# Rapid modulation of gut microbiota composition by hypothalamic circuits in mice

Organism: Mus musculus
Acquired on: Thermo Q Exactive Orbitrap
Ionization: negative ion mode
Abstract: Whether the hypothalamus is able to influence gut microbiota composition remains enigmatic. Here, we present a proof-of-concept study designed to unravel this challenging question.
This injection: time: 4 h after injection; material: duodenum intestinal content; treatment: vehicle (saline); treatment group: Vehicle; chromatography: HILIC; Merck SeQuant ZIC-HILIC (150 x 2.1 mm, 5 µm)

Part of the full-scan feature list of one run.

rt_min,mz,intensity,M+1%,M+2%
1.89,151.045,5.7e5,-,-
1.89,389.091,5.1e5,-,-
1.89,545.278,4.3e5,-,-
1.89,169.052,3.8e5,-,-
1.89,416.212,3.6e5,-,-
1.89,481.282,3.3e5,-,-
1.89,213.041,3.2e5,-,-
1.89,317.034,3.1e5,-,-
1.89,418.227,3.0e5,-,-
1.89,527.268,2.5e5,-,-
1.89,543.262,2.4e5,-,-
1.89,127.041,2.4e5,-,-
1.89,153.020,2.4e5,-,-
1.89,629.335,2.3e5,-,-
1.89,231.932,2.3e5,-,-
1.89,231.051,2.1e5,-,-
1.89,277.058,2.0e5,-,-
1.89,171.031,1.9e5,-,-
1.89,362.164,1.8e5,-,-
1.89,276.018,1.5e5,-,-
1.89,595.276,1.3e5,-,-
1.89,162.840,1.0e5,-,-
1.89,160.843,6.7e4,-,-
1.94,91.002,4.8e5,-,-
1.94,251.059,4.3e5,-,-
1.94,360.149,3.9e5,-,-
1.94,82.972,3.0e5,-,-
2.00,390.160,1.4e5,-,-
2.05,478.317,6.5e5,40,-
2.05,127.005,4.4e5,-,-
2.05,83.014,4.2e5,-,-
2.05,101.025,3.8e5,-,-
2.05,291.036,3.7e5,-,-
2.05,60.254,3.2e5,-,-
2.05,157.015,3.2e5,-,-
2.05,368.937,2.3e5,-,-
2.05,91.991,1.7e5,-,-
2.05,378.159,1.6e5,-,-
2.05,427.256,1.3e5,-,-
2.05,247.076,9.5e4,-,-
2.05,172.027,7.1e4,-,-
2.05,91.012,5.7e4,-,-
2.05,91.015,5.0e4,-,-
2.10,91.009,1.8e5,-,-
2.10,383.171,1.7e5,-,-
2.10,258.025,1.6e5,-,-
2.10,339.094,1.4e5,-,-
2.10,74.025,1.2e5,-,-
2.10,525.251,1.2e5,-,-
2.10,862.664,1.2e5,-,-
2.10,352.126,1.1e5,-,-
2.16,367.087,5.0e5,-,-
2.16,442.231,3.7e5,18,-
2.16,182.998,2.7e5,-,-
2.16,631.350,2.1e5,52,-
2.16,138.032,9.8e4,-,-
2.16,183.055,6.7e4,-,-
2.21,865.506,7.6e5,53,-
2.21,464.302,5.9e5,-,-
2.21,224.057,5.1e5,-,-
2.21,272.125,5.0e5,-,-
2.21,305.070,4.4e5,-,-
2.21,268.997,3.3e5,-,-
2.21,531.299,1.9e5,-,-
2.21,117.057,1.6e5,-,-
2.21,841.507,1.5e5,-,-
2.21,174.060,1.4e5,-,-
2.21,175.062,6.6e4,-,-
2.27,181.052,5.2e5,-,-
2.27,491.228,3.9e5,-,-
2.27,330.167,3.5e5,-,-
2.27,182.981,3.2e5,-,-
2.27,383.208,2.9e5,-,-
2.27,366.144,2.8e5,-,-
2.27,383.230,1.4e5,-,-
2.27,318.102,1.4e5,-,-
2.27,515.305,1.2e5,-,-
2.27,530.286,7.1e4,-,-
2.32,454.267,6.4e5,-,-
2.32,490.243,5.7e5,-,-
2.32,376.144,5.3e5,21,-
2.32,319.140,4.7e5,-,-
2.32,349.003,4.5e5,-,-
2.32,229.120,3.2e5,-,-
2.32,229.054,3.1e5,-,-
2.32,202.073,2.4e5,-,-
2.32,209.013,2.2e5,-,-
2.32,356.154,2.2e5,-,-
2.32,442.191,1.9e5,-,-
2.32,381.229,1.5e5,-,-
2.32,173.047,1.3e5,-,-
2.32,275.071,1.2e5,-,-
2.32,387.168,4.4e4,-,-
2.38,276.072,7.3e5,-,-
2.38,388.180,7.1e5,19,-
2.38,146.047,6.8e5,-,-
2.38,347.135,6.0e5,-,-
2.38,253.018,5.2e5,-,-
2.38,273.038,5.1e5,-,-
2.38,150.981,4.7e5,-,-
